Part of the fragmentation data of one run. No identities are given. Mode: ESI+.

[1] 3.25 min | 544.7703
116.0707	3
120.0785	3
130.0666	4
163.0614	4
187.1066	6
207.1107	4
215.1342	5
227.1811	5
229.1494	4
259.1340	4
314.1734	5
377.0582	4
477.2188	4
535.7599	100
536.2621	69
536.7628	17
543.1954	4
544.7653	5

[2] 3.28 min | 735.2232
158.9957	9
483.1647	5
501.1744	4
525.1802	15
543.1908	40
544.1996	9
545.1771	5
569.1673	28
570.1702	12
587.1819	100
588.1834	29
589.1836	8
644.0129	6
645.2288	6
646.2201	5
689.2090	8
690.2183	7
707.2154	5

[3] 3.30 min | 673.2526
161.0597	2
203.0522	63
204.0569	7
230.1124	3
397.1606	3
415.1753	4
449.1920	15
450.1958	5
493.1861	18
494.1877	7
495.1940	2
511.1912	11
512.1931	3
513.1961	4
587.1854	3
629.2606	18
630.2625	6
673.2480	100

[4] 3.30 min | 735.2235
98.9749	9
120.0819	7
158.9950	17
177.0563	7
483.1745	8
525.1797	18
543.1913	34
544.1937	11
545.1635	8
569.1737	30
570.1784	16
587.1780	100
588.1850	15
605.1815	9
646.2281	8
689.2151	21
690.2191	7
707.2197	14

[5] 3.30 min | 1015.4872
166.0834	5
411.2232	5
516.2108	23
622.0337	5
673.2473	5
796.4282	6
797.4139	45
798.4149	26
799.4160	5
832.4562	13
833.4457	5
975.8535	6
1013.1057	5
1015.4792	100

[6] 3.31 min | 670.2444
177.0542	17
203.0511	100
334.1248	17
375.1831	35
424.1778	19
425.2028	29
471.2003	41
472.2048	18
493.1830	31
511.1975	15
612.4916	15
622.0223	31
629.2561	48
630.2538	15
651.2137	15
668.2495	19

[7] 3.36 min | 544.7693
185.1644	4
278.1143	8
430.3355	3
535.7607	100
536.2610	53
536.7649	15
537.2621	4

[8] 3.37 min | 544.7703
120.0789	4
136.0736	4
145.0486	3
156.0789	3
185.1622	11
214.1592	4
278.1113	6
430.3301	5
485.0779	5
535.7582	100
536.2624	67
536.7642	20
537.2661	10
543.1599	3

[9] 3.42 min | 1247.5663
911.7029	5
987.4473	11
1247.5590	100

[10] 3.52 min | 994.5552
768.3771	100
769.3759	32
770.3793	10
994.5423	54

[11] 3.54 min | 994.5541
173.0941	4
204.0850	3
324.2268	5
671.3377	3
672.3431	5
675.2747	4
755.2448	3
768.3755	100
769.3765	29
770.3778	15
990.5200	3
994.5421	59

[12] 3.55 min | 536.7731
180.1013	7
217.1329	6
245.1316	10
303.1642	3
414.3291	4
527.7642	100
528.2640	52
528.7631	24
529.2662	6
535.2601	4

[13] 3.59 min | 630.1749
85.0261	5
129.0537	15
147.0650	6
177.0508	4
303.0861	100
303.1722	4
304.0922	14
325.0742	8
331.0639	5
331.0945	12
449.1452	5
465.1386	6
466.1453	5
476.1142	73
477.1156	21
485.1197	5
592.3910	4
630.1724	12

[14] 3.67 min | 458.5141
110.0742	4
117.0677	6
139.0504	4
143.1170	3
157.0610	10
180.1000	64
181.1049	6
186.1028	3
199.1818	4
215.1343	4
244.1643	7
290.1039	12
301.1557	8
303.1693	100
304.1717	13
331.2009	4
414.1764	4
452.7548	4

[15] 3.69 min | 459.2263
70.0668	4
110.0694	4
124.0749	20
157.0596	7
180.1012	100
181.1029	12
244.0957	7
244.1616	3
246.1120	4
290.1031	6
303.1733	13
304.1742	5

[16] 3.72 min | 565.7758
457.2030	20
457.7070	6
490.3489	3
512.2412	10
512.7409	4
526.7541	28
527.2523	16
527.7579	7
535.7596	100
536.2610	69
536.7619	20
537.2638	6
556.7655	10
557.2670	5
565.7697	87

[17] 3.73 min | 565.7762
457.2056	16
457.7083	6
490.3520	3
512.2431	11
512.7437	7
526.7562	30
527.2560	15
527.7567	6
535.7608	100
536.2620	50
536.7643	19
537.2634	5
556.7635	9
557.2681	5
565.7712	56

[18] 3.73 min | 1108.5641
295.0999	1
325.1084	1
365.2180	1
366.1394	1
412.3028	1
490.3426	1
652.4144	1
1048.5309	14
1049.5348	8
1050.5316	2
1090.5566	2
1108.5542	100

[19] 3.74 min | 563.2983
145.0472	3
457.2058	17
457.7061	7
490.3545	5
512.2411	10
512.7476	4
526.7566	27
527.2570	12
527.7530	5
535.7611	100
536.2618	48
536.7644	15
556.7651	13

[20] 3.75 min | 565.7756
237.1227	3
457.2039	20
457.7106	8
458.2055	4
512.2411	12
512.7452	9
513.2495	3
526.7536	28
527.2557	15
527.7556	5
535.7613	100
536.2626	61
536.7650	22
537.2582	7
556.7661	10
557.2710	5
557.7675	5
565.7717	57

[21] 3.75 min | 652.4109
180.1017	3
182.1163	5
255.2105	20
273.2188	6
435.2694	12
545.3437	13
546.3568	7
563.3602	4
574.3738	31
575.3745	11
592.3828	100
593.3867	45
594.3882	7
634.3959	16
635.4010	3
652.4099	52

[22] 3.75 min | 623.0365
331.9514	5
351.9588	4
353.9551	4
393.9704	10
413.9718	8
415.9734	8
455.9899	8
457.9835	4
475.9958	12
477.9893	26
540.0051	75
541.0089	6
558.0161	22
623.0322	100

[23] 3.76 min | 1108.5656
249.1332	3
901.4557	3
1031.5073	3
1048.5311	16
1049.5397	11
1050.5365	8
1051.5634	3
1092.5327	3
1104.5135	4
1105.5017	3
1106.5221	3
1108.5548	100

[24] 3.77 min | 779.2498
157.0828	10
158.9963	10
177.0055	10
180.1016	6
449.1621	13
450.1659	7
467.1686	20
468.1798	7
485.1830	47
486.1859	22
527.2116	5
613.1959	32
614.2031	13
631.2042	100
632.2096	37
633.2113	7
689.2362	6
751.2455	9

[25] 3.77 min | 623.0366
331.9525	8
351.9594	6
393.9697	14
413.9772	9
415.9731	11
455.9870	17
457.9810	4
475.9927	19
477.9890	34
478.9880	4
540.0062	87
541.0084	9
558.0156	30
623.0312	100

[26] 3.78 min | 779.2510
157.0819	10
158.9938	11
203.1012	7
449.1584	8
450.1651	12
467.1775	16
485.1862	26
486.1802	13
527.1944	11
613.1946	38
614.1961	22
615.2231	8
631.2034	100
632.2109	30
633.2107	16
719.2195	9
751.2505	11
779.2472	10

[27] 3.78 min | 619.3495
70.0654	5
167.0810	8
185.0898	20
266.1473	6
284.1601	6
287.9507	6
331.9517	8
351.9615	8
393.9718	17
413.9766	11
415.2540	15
415.9729	17
455.9874	19
457.9767	7
475.9940	18
477.9882	32
540.0050	100
558.0189	29

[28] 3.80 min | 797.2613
187.1066	7
467.1756	19
485.1824	32
487.1990	7
503.1952	50
504.2066	15
527.1958	24
528.1944	13
545.2063	100
546.2077	26
547.2019	14
589.1996	15
632.2101	7
649.2145	32
650.2068	8
751.2497	15
752.2458	11
769.2559	13

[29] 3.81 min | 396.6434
95.0486	15
98.9748	69
147.0786	9
158.9960	100
159.0795	9
161.0591	24
177.0061	47
195.0147	8
219.0187	12
234.0879	18
237.0280	9
243.0937	12
249.1256	9
252.0992	12
307.1268	8
339.1941	11
375.1159	10
376.1214	9

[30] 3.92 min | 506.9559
86.0953	11
110.0697	12
130.0659	9
145.0600	12
152.0799	7
159.0889	10
205.0999	16
289.1671	7
302.1495	100
303.1579	11
353.7210	9
391.2480	11
410.2297	7
415.2367	8
482.2808	14
482.7766	24
496.2683	21
505.2996	20

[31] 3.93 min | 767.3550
116.0689	4
317.0647	14
333.0560	3
358.0133	4
376.0230	7
501.3271	3
502.2064	4
519.1973	100
520.1989	27
522.2212	4
642.2625	6
643.2790	9
644.2769	6
746.2897	5
749.3320	4
750.3594	3
765.3359	22
767.3495	82

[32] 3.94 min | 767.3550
145.0507	5
180.1036	3
303.1667	3
358.0131	3
519.1992	100
520.2018	28
521.2058	5
591.3146	4
640.2446	4
642.2721	12
643.2830	9
644.2786	9
749.3340	4
765.3383	18
767.3499	100

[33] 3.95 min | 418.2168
120.0789	12
140.0149	5
180.1020	5
221.1034	8
226.1052	5
235.1203	17
249.1409	9
294.1340	100
295.1372	27
296.1449	6

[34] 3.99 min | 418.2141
84.0783	7
107.0810	5
120.0794	11
124.0727	5
166.0871	5
167.0577	4
180.1003	5
194.9530	5
208.0764	4
234.1130	4
235.1209	7
249.1374	9
279.0982	5
293.1269	5
294.1359	100
295.1416	27
335.9953	5
373.0275	4

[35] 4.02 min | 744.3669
124.0714	4
180.1014	89
181.1033	7
301.1540	18
302.1559	7
303.1701	100
304.1744	19
317.1148	21
318.1196	3
442.2008	11
744.3580	4

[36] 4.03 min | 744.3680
180.1009	74
181.1040	12
301.1536	8
302.1522	3
303.1703	100
304.1754	22
305.1777	3
317.1125	15
318.1128	4
442.1979	12
443.2038	6

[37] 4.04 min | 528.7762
114.0879	1
133.0909	1
402.1999	3
403.1443	1
404.1324	1
416.3474	1
442.6812	1
457.2104	7
457.7091	1
462.7437	1
485.1204	1
491.0444	1
519.7700	2
520.2702	3
520.7726	1
526.2133	1
526.7776	1
528.7703	100

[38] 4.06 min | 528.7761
70.0642	1
122.0249	1
163.0592	1
402.2090	3
403.2088	1
404.1767	2
412.1281	1
416.3422	1
442.0734	1
457.2054	5
457.7086	2
519.7651	1
520.2491	3
520.7645	1
521.2562	1
526.5914	1
526.7781	2
528.7703	100

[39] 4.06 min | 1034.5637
189.0784	4
303.1765	7
416.3551	3
614.8347	5
647.7929	3
1034.5573	100

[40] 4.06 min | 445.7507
135.0772	5
151.0715	5
165.0898	6
182.0836	5
189.1366	5
333.2114	7
385.1442	5
398.3435	10
399.3471	5
443.2881	7
445.7462	100

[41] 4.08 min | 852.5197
850.4951	2
852.5110	100

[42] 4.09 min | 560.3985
86.0952	11
129.1030	5
142.9382	5
180.1000	5
196.1081	5
261.2150	4
267.0663	4
303.1760	5
379.1701	4
389.1288	6
528.7708	4
560.3948	100

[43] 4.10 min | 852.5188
850.4954	1
852.5120	100

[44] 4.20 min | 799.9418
70.0659	6
86.0959	4
171.1110	4
217.1169	100
218.1238	11
219.1479	4
288.1553	10
303.1696	4
347.0759	6
359.0717	4
470.2551	7
583.3518	6
616.3109	4
644.0193	5
741.4053	4
790.9357	5
796.2565	5
799.9304	20

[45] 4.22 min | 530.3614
110.0708	39
124.0727	4
156.0759	100
173.1307	4
180.1043	10
209.0770	7
211.0202	4
255.2134	5
452.0895	5
494.3406	9
512.3493	33
513.3420	13
530.3619	72

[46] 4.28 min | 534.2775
393.2067	11
411.2216	44
412.2255	12
429.2308	85
430.2328	21
431.2317	3
447.2413	100
448.2434	28
449.2443	8
465.2521	86
466.2547	24
467.2579	4
483.2632	69
484.2662	22
485.2656	3
493.2484	12
511.2556	24
512.2606	6

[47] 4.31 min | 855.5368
226.9500	7
434.2752	5
447.2772	7
450.1600	5
453.2606	5
483.2590	6
837.5214	9
852.5139	7
853.5208	5
855.5292	100

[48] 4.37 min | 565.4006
120.0767	6
159.0913	6
226.9480	7
242.9506	5
292.1610	6
355.2547	7
409.1743	6
433.6927	5
446.8684	5
449.1463	6
462.1855	5
477.8539	6
484.2633	8
490.2562	6
495.3386	9
563.3597	12
565.3928	100

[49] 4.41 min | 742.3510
148.0737	4
273.1596	11
291.1720	4
327.0984	8
408.1913	4
434.1667	4
452.1819	17
453.1856	6
494.1937	37
495.2006	25
496.2036	6
545.2358	7
617.2551	11
618.2650	11
619.2744	4
724.3483	4
740.3306	27
742.3436	100

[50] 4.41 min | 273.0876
119.0475	23
120.0422	5
123.0406	7
145.0274	5
153.0170	37
155.0581	6
155.0795	5
156.0685	6
171.0891	7
181.0736	8
184.0616	7
189.0550	6
197.0637	8
199.0854	17
227.0760	6
229.0497	6
255.0754	11
271.0598	100

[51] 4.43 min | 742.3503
148.0746	3
273.1592	13
327.0973	5
452.1833	14
453.1841	4
494.1921	55
495.1995	36
496.2023	8
545.2409	8
546.2488	3
600.2522	3
616.2502	4
617.2654	14
618.2681	12
619.2752	3
724.3341	6
740.3263	18
742.3446	100

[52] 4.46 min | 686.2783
107.0807	5
127.0366	5
129.0516	7
147.0642	15
161.1293	9
207.0622	5
271.2452	15
272.2505	5
275.1189	4
279.0355	8
303.1657	8
480.1339	8
629.1239	100
630.1288	18
631.1144	5
683.3322	6
684.2866	7
684.3340	5

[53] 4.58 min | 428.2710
147.1151	3
159.1155	4
161.1326	4
207.1389	5
241.1954	4
245.1545	4
319.2404	6
337.2529	12
355.2625	100
356.2659	24
357.2719	5
373.2719	14
411.2200	13

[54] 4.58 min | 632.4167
337.2554	4
355.2627	100
356.2665	30
357.2695	4
373.2720	41
374.2752	12
391.2835	5
419.2635	4
428.2682	6
447.2410	4
465.2522	6
483.2635	5
632.4144	6

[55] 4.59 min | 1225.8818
355.2632	29
356.2654	8
373.2738	100
374.2763	20
375.2797	3
391.2835	35
392.2876	8
781.5637	5
799.5725	25
800.5753	12
801.5762	4
817.5836	80
818.5870	46
819.5901	12

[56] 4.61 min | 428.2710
105.0707	4
121.1003	4
148.1138	4
159.1171	4
193.1213	3
209.1249	4
213.1642	8
227.1789	4
308.2195	4
319.2402	4
337.2504	11
355.2639	100
356.2659	28
357.2630	4
373.2735	9
374.2722	6
411.2183	10
426.2696	5

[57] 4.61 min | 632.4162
337.2533	7
355.2614	100
356.2677	33
373.2758	35
374.2786	11
389.2627	4
408.2841	5
410.2629	6
418.2543	6
418.7580	5
419.2705	4
420.2666	3
426.2587	7
428.2627	8
429.2670	4
447.2504	5
493.2185	4
588.2646	4

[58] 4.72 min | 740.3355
273.1628	11
274.1545	5
328.1015	6
420.2240	6
448.1462	5
450.1652	17
451.1658	6
452.1836	11
499.2290	7
543.2220	33
544.2380	8
545.2415	7
616.2628	12
622.0389	6
722.3108	6
738.3095	18
740.3312	100

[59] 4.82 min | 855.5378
355.2638	3
373.2786	2
374.2879	1
414.2942	1
444.2325	1
445.2612	1
446.2523	1
447.2610	2
453.2620	2
465.2461	1
483.2628	2
484.2714	1
624.3698	1
633.3849	1
633.8724	1
771.5015	1
837.5200	1
855.5308	100

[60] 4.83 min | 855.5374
355.2594	2
373.2768	2
414.2974	1
445.2314	1
447.2699	18
448.2715	7
449.2842	1
453.2563	1
465.2478	3
466.2494	1
483.2614	3
484.2570	1
651.3826	1
651.9012	1
652.3821	2
789.4966	1
837.5283	2
855.5297	100

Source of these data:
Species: Homo sapiens
Instrument: maXis
Preparation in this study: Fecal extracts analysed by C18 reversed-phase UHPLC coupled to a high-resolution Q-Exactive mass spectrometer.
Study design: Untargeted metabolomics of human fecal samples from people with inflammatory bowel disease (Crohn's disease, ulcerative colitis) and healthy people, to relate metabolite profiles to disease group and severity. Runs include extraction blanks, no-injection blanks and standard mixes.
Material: feces
Clinical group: Crohn's disease
Project: IBD Severity Part 2 Human Samples
Tags: Human, IBD, Fecal, Serum
Accession: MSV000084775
